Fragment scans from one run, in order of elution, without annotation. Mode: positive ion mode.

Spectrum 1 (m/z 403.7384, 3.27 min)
89.059 36 | 146.097 39
151.040 39 | 166.086 87
177.111 91 | 188.101 31
196.092 33 | 199.126 38
208.133 44 | 210.119 37
218.099 31 | 222.142 34
284.133 40 | 289.128 32
308.950 39 | 323.128 39
342.699 36 | 363.099 32
384.239 67 | 395.227 100
395.725 35 | 396.723 41

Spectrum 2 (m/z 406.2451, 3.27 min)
80.932 26 | 87.051 32
89.061 100 | 102.063 30
124.081 28 | 133.087 58
134.088 32 | 144.076 29
164.111 34 | 166.091 26
177.117 27 | 188.105 30
199.124 26 | 221.136 34
246.082 25 | 323.922 27
351.205 32 | 387.266 39
395.237 31 | 396.223 27
403.711 58 | 404.222 39

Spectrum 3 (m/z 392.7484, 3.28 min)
87.046 45 | 89.060 96
90.065 32 | 102.070 42
111.066 30 | 133.087 75
149.031 29 | 155.101 62
166.089 31 | 177.112 100
177.153 32 | 188.104 89
199.128 61 | 209.107 30
210.116 48 | 221.138 36
243.150 35 | 265.165 28
318.187 31 | 331.172 26
384.241 30 | 392.747 36

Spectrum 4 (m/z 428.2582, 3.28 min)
89.056 48 | 131.068 35
133.084 38 | 134.996 30
144.071 43 | 164.106 41
177.111 87 | 188.105 45
195.055 50 | 221.133 31
232.127 100 | 233.912 39
238.971 34 | 239.032 32
243.153 44 | 266.994 43
267.053 46 | 283.172 43
328.230 37 | 417.687 41
417.748 29 | 418.244 34

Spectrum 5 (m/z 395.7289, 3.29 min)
81.053 22 | 89.058 100
90.074 19 | 111.073 23
133.084 33 | 140.998 17
166.088 35 | 177.113 18
177.139 18 | 188.103 43
210.120 24 | 218.122 18
232.131 18 | 250.933 21
254.156 19 | 331.217 19
332.204 19 | 345.228 20
347.200 24 | 350.010 18
351.216 21 | 375.199 18

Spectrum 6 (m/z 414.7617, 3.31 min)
133.084 17 | 135.105 20
141.002 20 | 151.099 19
173.018 23 | 177.111 100
188.100 29 | 199.088 24
204.854 21 | 210.113 22
215.050 22 | 221.145 21
254.137 18 | 265.172 25
273.061 20 | 287.143 21
295.688 17 | 305.167 25
306.161 21 | 357.127 18
371.151 18 | 406.246 24

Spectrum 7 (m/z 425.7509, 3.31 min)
133.083 70 | 144.076 45
155.091 48 | 177.112 56
179.034 42 | 210.119 44
221.136 56 | 239.066 36
263.082 52 | 264.166 40
276.152 38 | 293.999 57
315.795 34 | 320.183 51
353.212 38 | 357.078 44
371.132 37 | 384.182 35
395.245 33 | 406.268 40
417.239 100 | 417.732 35

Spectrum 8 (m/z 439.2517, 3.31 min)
89.060 26 | 116.079 26
117.098 29 | 133.084 100
134.007 27 | 144.088 31
166.093 29 | 177.110 37
183.014 30 | 188.106 36
190.122 38 | 207.079 25
232.131 21 | 252.934 31
287.079 27 | 309.192 23
311.166 25 | 330.984 22
332.215 19 | 337.172 30
417.240 22 | 437.267 31

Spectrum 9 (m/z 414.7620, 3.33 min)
89.061 69 | 133.085 100
134.095 16 | 144.074 20
155.102 30 | 166.088 26
177.113 52 | 188.102 29
195.127 23 | 199.119 24
200.130 19 | 203.014 17
208.139 19 | 210.116 31
221.139 43 | 232.128 40
243.150 18 | 298.168 18
313.929 23 | 355.228 16
406.748 38 | 414.768 19

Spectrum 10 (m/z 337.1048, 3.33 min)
109.023 33 | 114.936 28
125.095 24 | 177.010 24
177.166 14 | 200.040 19
210.899 23 | 295.234 16
299.072 21 | 308.255 33
319.252 22 | 328.018 18
337.105 100

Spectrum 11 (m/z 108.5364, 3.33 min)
97.030 25 | 97.512 28
98.011 26 | 98.512 100
100.220 23

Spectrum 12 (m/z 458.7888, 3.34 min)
89.060 86 | 102.066 46
133.086 69 | 142.095 53
144.069 45 | 161.019 48
163.025 52 | 168.044 60
177.111 50 | 221.137 100
383.220 52 | 392.451 47
400.033 52 | 425.226 54
425.713 81 | 428.234 51
428.733 45 | 436.210 95
438.211 52 | 450.266 52
451.271 50 | 457.130 55

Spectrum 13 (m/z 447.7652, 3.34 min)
89.057 43 | 124.079 56
133.087 71 | 134.092 71
155.096 54 | 177.113 80
211.806 49 | 221.138 54
243.153 55 | 248.991 48
254.144 64 | 255.047 45
296.865 51 | 325.943 56
384.240 52 | 417.248 66
429.244 47 | 437.313 47
439.243 100 | 439.744 92
440.011 68 | 441.275 44

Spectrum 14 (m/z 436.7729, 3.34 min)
89.056 35 | 102.063 39
107.076 39 | 111.085 42
133.086 48 | 155.098 38
177.113 41 | 188.098 46
210.117 45 | 221.139 100
232.125 34 | 241.143 40
243.151 43 | 253.139 43
263.082 36 | 265.169 86
271.054 34 | 316.162 41
388.856 37 | 406.384 38
435.220 61 | 435.249 36

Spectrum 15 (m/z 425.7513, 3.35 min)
89.062 36 | 111.075 58
113.061 41 | 133.084 47
134.088 33 | 155.101 34
166.089 42 | 177.110 40
178.117 35 | 184.963 33
187.100 40 | 188.103 34
199.124 41 | 210.117 72
232.132 79 | 259.105 48
265.168 68 | 317.702 35
335.163 36 | 417.235 100
417.733 50 | 418.263 40

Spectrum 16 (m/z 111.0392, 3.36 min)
87.003 100 | 96.935 32
99.007 80 | 100.033 99

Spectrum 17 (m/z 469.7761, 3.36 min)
87.045 42 | 89.057 37
133.086 100 | 142.033 40
177.112 55 | 177.139 45
188.099 40 | 199.129 45
216.098 40 | 219.124 60
243.161 58 | 267.114 42
276.154 40 | 295.705 45
342.224 38 | 418.919 42
444.698 46 | 459.287 55
461.261 57 | 461.778 41
462.273 42 | 469.780 42

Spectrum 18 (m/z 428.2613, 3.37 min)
89.057 54 | 90.064 33
91.077 24 | 112.110 20
133.087 78 | 134.083 23
142.093 28 | 144.071 31
155.098 56 | 177.113 100
178.117 20 | 195.121 26
197.118 20 | 199.128 85
221.137 49 | 239.140 20
239.161 27 | 243.148 22
265.172 36 | 293.058 20
331.201 20 | 346.992 19

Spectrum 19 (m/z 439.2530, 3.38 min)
89.059 58 | 124.088 40
133.086 100 | 155.100 28
166.085 29 | 166.114 38
175.096 27 | 177.112 61
188.100 23 | 210.121 30
216.914 21 | 221.137 27
222.892 23 | 232.133 31
246.126 26 | 254.143 24
276.150 35 | 277.076 22
297.057 25 | 307.805 25
353.260 24 | 433.873 22

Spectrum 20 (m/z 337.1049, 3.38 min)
76.093 3 | 107.964 7
132.980 13 | 182.976 23
186.054 36 | 186.934 24
192.994 24 | 200.034 28
219.056 9 | 254.996 18
315.879 14 | 319.117 24
319.259 20 | 323.039 17
327.999 29 | 335.161 33
337.105 100

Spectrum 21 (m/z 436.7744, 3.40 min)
89.060 96 | 102.066 43
133.085 99 | 155.098 38
166.091 60 | 177.114 41
188.107 81 | 189.109 44
199.120 45 | 207.116 41
210.117 72 | 221.138 36
231.150 39 | 239.148 40
243.157 42 | 261.157 43
265.165 100 | 320.977 33
369.074 41 | 371.227 50
392.805 37 | 418.060 33

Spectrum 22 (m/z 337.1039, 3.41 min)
98.100 24 | 132.987 26
153.072 30 | 157.082 28
161.057 21 | 161.867 23
192.939 29 | 269.093 13
278.826 25 | 279.138 17
297.324 31 | 311.106 28
319.257 21 | 337.104 100

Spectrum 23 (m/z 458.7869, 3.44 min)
89.059 70 | 102.070 19
130.089 18 | 133.086 100
134.087 41 | 144.077 18
166.099 16 | 177.111 43
178.114 16 | 188.099 18
199.124 18 | 210.114 16
220.929 15 | 221.138 16
232.130 15 | 243.148 28
254.143 20 | 274.185 18
361.725 15 | 397.235 24
419.229 16 | 450.284 15

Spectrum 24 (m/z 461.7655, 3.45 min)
87.041 55 | 90.061 50
113.051 44 | 133.086 85
134.106 66 | 144.074 100
174.013 57 | 177.110 61
188.105 51 | 199.118 57
203.020 59 | 213.043 46
221.130 56 | 232.123 54
233.079 45 | 243.153 52
309.199 57 | 315.170 60
351.231 43 | 364.111 45
393.220 45 | 417.216 58

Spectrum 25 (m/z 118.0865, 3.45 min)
87.725 19 | 118.085 100

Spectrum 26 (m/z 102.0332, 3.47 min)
79.015 100 | 90.525 75

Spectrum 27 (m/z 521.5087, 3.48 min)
89.062 58 | 100.087 49
133.085 100 | 163.127 54
233.076 46 | 240.106 68
243.147 89 | 254.133 59
277.106 54 | 308.147 58
321.123 54 | 327.935 62
328.165 66 | 368.093 51
392.187 47 | 454.947 53
461.031 54 | 491.255 55
492.262 96 | 502.247 49
507.526 56 | 516.320 54

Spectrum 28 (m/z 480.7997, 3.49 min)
89.057 49 | 124.081 22
131.075 18 | 133.085 100
155.097 18 | 177.111 75
188.107 21 | 199.127 16
210.120 17 | 221.137 54
232.129 16 | 233.128 18
241.853 17 | 243.152 47
253.136 18 | 265.165 23
277.142 23 | 297.942 17
440.478 23 | 440.841 18
440.983 19 | 472.281 26

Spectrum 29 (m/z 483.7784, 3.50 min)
89.059 61 | 124.086 51
131.066 35 | 133.086 71
134.090 37 | 155.099 38
166.086 45 | 187.094 32
188.094 33 | 210.110 49
221.140 68 | 232.131 53
243.135 35 | 253.143 100
254.152 32 | 306.182 29
321.800 38 | 391.208 34
411.869 31 | 425.270 30
435.220 31 | 461.257 39

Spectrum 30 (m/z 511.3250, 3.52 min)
89.059 31 | 91.022 19
133.085 86 | 144.077 23
146.092 21 | 152.058 22
157.085 19 | 175.095 19
177.113 39 | 188.101 20
210.114 36 | 225.064 19
265.163 32 | 277.153 24
320.696 20 | 395.225 20
494.802 22 | 502.829 20
503.309 36 | 505.288 100
505.795 32 | 506.299 26

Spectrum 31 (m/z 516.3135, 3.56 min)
74.886 16 | 89.058 59
102.067 15 | 111.070 27
117.093 16 | 124.081 31
131.070 22 | 133.086 100
142.089 18 | 155.099 33
164.102 16 | 168.115 16
175.111 14 | 177.112 65
190.122 24 | 199.122 46
221.139 42 | 240.152 20
243.151 49 | 283.174 14
353.227 23 | 486.555 15

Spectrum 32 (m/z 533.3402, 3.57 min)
89.059 88 | 133.087 100
135.105 32 | 144.078 33
155.093 43 | 175.097 43
188.103 67 | 189.044 33
232.118 32 | 253.144 33
254.146 46 | 284.136 34
287.109 38 | 298.165 50
319.259 35 | 370.730 34
511.008 32 | 516.821 54
524.823 90 | 527.302 98
527.360 40 | 527.807 72

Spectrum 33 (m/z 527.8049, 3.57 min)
80.054 25 | 89.059 55
121.090 26 | 133.087 100
166.093 26 | 177.113 66
178.117 25 | 188.105 52
199.124 29 | 210.115 64
232.127 73 | 254.143 32
296.197 29 | 301.097 27
331.722 26 | 367.068 28
428.688 32 | 466.241 28
481.259 30 | 483.005 29
525.315 30 | 527.807 30

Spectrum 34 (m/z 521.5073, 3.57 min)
124.083 47 | 133.090 100
134.083 41 | 199.130 39
221.133 93 | 231.093 36
243.150 47 | 252.918 33
275.886 39 | 309.191 34
323.221 41 | 328.201 35
377.215 33 | 397.239 33
411.079 45 | 425.028 33
425.221 56 | 441.263 36
472.270 39 | 481.294 32
498.507 39 | 503.303 43

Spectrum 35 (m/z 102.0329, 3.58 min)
79.019 19 | 87.949 17
88.023 100 | 91.029 21
97.027 25 | 99.023 6
102.035 20

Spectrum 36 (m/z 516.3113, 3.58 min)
102.071 43 | 133.088 100
155.101 48 | 177.123 28
199.121 34 | 221.132 45
225.049 32 | 241.050 26
243.156 53 | 265.178 31
266.887 36 | 273.014 31
303.970 50 | 309.198 47
353.133 28 | 372.773 31
373.018 25 | 381.265 28
387.149 42 | 388.973 50
455.325 29 | 467.344 28

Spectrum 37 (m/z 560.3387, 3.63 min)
87.048 17 | 89.059 85
102.067 29 | 124.081 29
133.086 64 | 148.081 15
155.078 18 | 155.098 38
164.134 14 | 175.096 25
177.112 100 | 178.114 16
199.123 29 | 199.145 18
221.141 35 | 243.152 45
265.165 14 | 298.986 17
375.237 16 | 405.995 16
548.997 15 | 549.310 15

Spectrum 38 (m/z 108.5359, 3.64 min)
77.999 92 | 87.002 100
99.039 24

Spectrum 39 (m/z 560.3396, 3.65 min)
89.060 91 | 102.067 59
124.081 58 | 131.068 47
132.966 52 | 133.085 100
139.075 40 | 177.112 82
177.155 49 | 183.043 40
185.087 46 | 195.121 45
201.112 41 | 221.135 75
232.133 50 | 243.159 51
294.984 54 | 332.936 51
451.358 59 | 452.994 41
462.975 41 | 530.345 38

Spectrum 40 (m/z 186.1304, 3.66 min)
84.958 20 | 97.989 46
111.121 47 | 112.072 38
123.082 46 | 125.064 40
125.993 30 | 127.098 34
144.002 31 | 145.104 44
161.049 18 | 163.115 100
163.145 48 | 164.116 51
169.956 50 | 181.947 52
184.128 53 | 186.133 52

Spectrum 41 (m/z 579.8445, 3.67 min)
87.045 32 | 89.058 55
102.067 21 | 117.089 26
131.069 21 | 133.084 100
143.968 21 | 155.098 50
164.103 27 | 175.096 19
177.112 57 | 199.124 21
204.086 21 | 212.127 23
221.139 52 | 243.153 19
262.141 20 | 265.168 22
287.180 21 | 310.192 19
343.019 18 | 571.331 20

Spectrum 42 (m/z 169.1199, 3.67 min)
111.041 9 | 111.079 9
111.115 8 | 125.955 6
127.028 10 | 128.016 10
135.068 4 | 148.025 9
149.816 2 | 151.015 9
151.108 2 | 152.019 9
155.063 11 | 157.058 13
169.119 100

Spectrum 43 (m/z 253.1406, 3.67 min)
95.083 4 | 140.884 1
149.986 8 | 169.097 6
170.073 11 | 173.044 5
183.024 8 | 187.217 1
197.106 7 | 198.098 7
211.101 11 | 217.107 4
220.967 4 | 222.107 5
229.994 5 | 231.029 4
231.803 3 | 231.867 3
237.100 2 | 244.190 6
251.003 3 | 253.141 100

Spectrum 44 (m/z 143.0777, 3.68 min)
84.958 94 | 87.054 27
97.987 57 | 111.043 100
113.962 72 | 140.861 49
141.066 84

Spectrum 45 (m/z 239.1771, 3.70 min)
93.045 5 | 99.048 3
102.051 16 | 108.051 7
111.055 9 | 120.061 19
126.061 9 | 129.023 3
129.068 15 | 135.068 7
143.040 3 | 157.108 3
166.112 7 | 167.075 6
175.117 39 | 184.122 91
185.086 9 | 185.121 3
203.096 10 | 221.106 12
230.176 4 | 239.177 100

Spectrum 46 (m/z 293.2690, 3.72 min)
83.085 2 | 84.086 3
94.132 3 | 111.117 100
111.152 3 | 112.024 4
112.123 16 | 122.952 2
129.127 78 | 130.133 8
147.138 2 | 165.147 3
176.009 3 | 199.093 4
209.052 4 | 222.115 4
230.072 3 | 234.173 3
251.110 2 | 253.105 2
253.142 8 | 271.018 3

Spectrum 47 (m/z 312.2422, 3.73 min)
84.041 3 | 93.047 3
111.056 5 | 126.066 3
129.067 3 | 135.066 6
148.106 4 | 166.112 4
167.072 3 | 169.118 4
175.115 27 | 184.123 29
185.087 6 | 185.123 6
203.094 5 | 221.103 4
239.177 100 | 240.144 3
240.177 16 | 241.179 5
246.157 3 | 248.195 3

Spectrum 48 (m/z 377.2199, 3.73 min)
111.114 13 | 116.967 13
159.004 9 | 165.055 12
167.074 21 | 183.086 13
185.082 22 | 203.096 11
204.097 24 | 207.150 12
221.104 12 | 229.994 13
231.090 39 | 233.149 15
239.112 9 | 249.101 100
250.102 20 | 264.040 9
267.110 43 | 268.106 17
303.218 10 | 377.218 28

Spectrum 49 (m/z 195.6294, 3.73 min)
111.119 26 | 112.966 26
113.036 30 | 116.967 23
120.060 34 | 120.959 21
126.055 6 | 129.066 24
131.027 36 | 135.070 30
136.044 22 | 139.040 28
144.040 27 | 153.040 31
155.978 21 | 174.099 37
175.114 37 | 177.118 28
183.091 30 | 184.124 100

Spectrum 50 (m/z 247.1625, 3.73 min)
101.059 61 | 101.099 66
129.054 26 | 130.941 20
133.056 48 | 153.025 43
159.007 29 | 171.105 75
183.106 46 | 189.113 47
192.109 67 | 202.058 50
203.099 36 | 217.134 45
219.070 55 | 231.158 100
231.189 34 | 237.079 36

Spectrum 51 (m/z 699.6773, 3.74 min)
321.929 30 | 404.483 27
418.658 22 | 424.975 29
425.959 23 | 442.496 44
442.997 26 | 451.495 23
498.489 24 | 522.854 24
553.549 100 | 562.553 40
562.645 28 | 563.058 70
565.965 29 | 566.566 25
567.418 25 | 574.060 40
624.588 24 | 626.589 31
626.618 28 | 667.887 29

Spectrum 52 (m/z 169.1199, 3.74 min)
93.041 11 | 111.008 16
111.119 20 | 127.093 12
129.130 16 | 146.030 12
151.091 13 | 169.120 100

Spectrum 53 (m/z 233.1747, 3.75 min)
77.055 33 | 97.065 28
99.080 100 | 100.081 36
101.093 19 | 102.067 24
111.044 29 | 115.076 28
117.088 30 | 118.092 30
125.031 32 | 129.052 25
130.057 50 | 157.122 51
160.094 35 | 171.096 24
172.101 22 | 181.125 37
200.056 26 | 211.933 31
217.107 38 | 233.172 56

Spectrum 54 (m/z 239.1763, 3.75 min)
95.052 19 | 108.053 33
120.034 23 | 120.060 27
126.065 27 | 128.115 28
129.026 23 | 129.064 21
141.052 26 | 142.147 24
145.068 31 | 153.020 23
166.111 25 | 175.113 53
184.122 100 | 184.212 27
185.081 43 | 185.120 29
203.094 19 | 212.107 20
237.106 20 | 239.179 93

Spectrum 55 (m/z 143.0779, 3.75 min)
77.899 32 | 82.026 44
84.962 60 | 85.033 35
87.008 82 | 88.018 38
91.107 25 | 97.028 69
97.968 42 | 100.037 44
102.033 55 | 111.039 100
111.054 20 | 120.976 43
122.844 56 | 124.882 20
124.953 53 | 125.984 39
130.023 58 | 132.069 51
143.080 46

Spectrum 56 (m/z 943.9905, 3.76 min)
169.117 21 | 308.880 9
384.310 22 | 404.183 22
634.894 14 | 650.731 28
668.493 23 | 668.570 24
680.186 17 | 702.399 22
704.414 13 | 749.045 10
754.283 15 | 775.699 15
795.580 14 | 799.690 25
842.611 10 | 845.088 15
885.535 10 | 926.038 13
941.706 14 | 943.988 100

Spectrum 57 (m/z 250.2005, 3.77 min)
99.080 31 | 135.105 18
139.165 16 | 154.979 18
157.124 35 | 158.128 19
161.084 24 | 162.022 13
172.106 16 | 185.050 13
190.111 15 | 210.120 20
221.097 15 | 229.075 19
231.123 15 | 232.086 12
232.776 16 | 233.140 14
233.175 100 | 234.170 44
235.172 13 | 239.094 16

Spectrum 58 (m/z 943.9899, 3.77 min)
152.927 20 | 185.085 20
328.032 28 | 362.129 18
380.989 12 | 397.952 10
459.918 20 | 478.889 13
488.956 20 | 500.728 13
520.289 16 | 589.299 10
642.476 13 | 654.575 27
690.678 17 | 739.121 15
757.436 19 | 771.187 14
814.889 13 | 835.970 12
891.069 14 | 943.989 100

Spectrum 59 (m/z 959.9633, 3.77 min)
341.243 98 | 344.228 29
418.008 22 | 429.696 35
434.163 42 | 476.912 73
480.069 100 | 484.829 38
597.187 45 | 607.726 78
616.688 49 | 620.877 87
626.791 69 | 641.821 89
703.664 55 | 713.613 80
783.141 51 | 853.732 65
909.746 36 | 926.704 40
936.990 80 | 946.574 25

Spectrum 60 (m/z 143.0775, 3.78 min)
84.956 21 | 90.525 45
96.242 43 | 99.530 100
111.044 57 | 113.559 46
125.093 36 | 140.575 50

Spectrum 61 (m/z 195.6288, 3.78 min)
89.056 77 | 97.991 61
102.047 100 | 113.957 47
116.961 61 | 120.060 92
135.926 76 | 136.072 36
154.969 86 | 161.092 67
175.115 91 | 175.150 21
175.980 36 | 177.070 30
183.086 86 | 184.110 88

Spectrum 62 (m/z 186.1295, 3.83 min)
97.098 17 | 111.113 17
116.946 21 | 127.096 34
129.132 23 | 135.061 23
140.993 21 | 143.995 17
144.040 21 | 150.167 28
151.140 17 | 153.072 22
157.103 23 | 162.007 23
162.080 21 | 163.117 50
163.941 17 | 175.118 35
181.124 18 | 183.129 20
184.123 100 | 186.129 80

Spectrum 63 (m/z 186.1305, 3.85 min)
84.956 28 | 86.960 24
97.047 31 | 109.108 29
111.114 44 | 120.062 35
125.906 10 | 127.095 57
128.097 34 | 145.103 66
163.113 100 | 164.119 35
165.085 24 | 168.094 24
171.111 27 | 175.115 31
175.161 31 | 180.025 28
181.122 22 | 182.119 21
184.125 37 | 186.130 23

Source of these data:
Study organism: Homo sapiens
Instrument: maXis
Method: UPLC-Q-TOF maXis positive mode
Material: personal beauty product
Data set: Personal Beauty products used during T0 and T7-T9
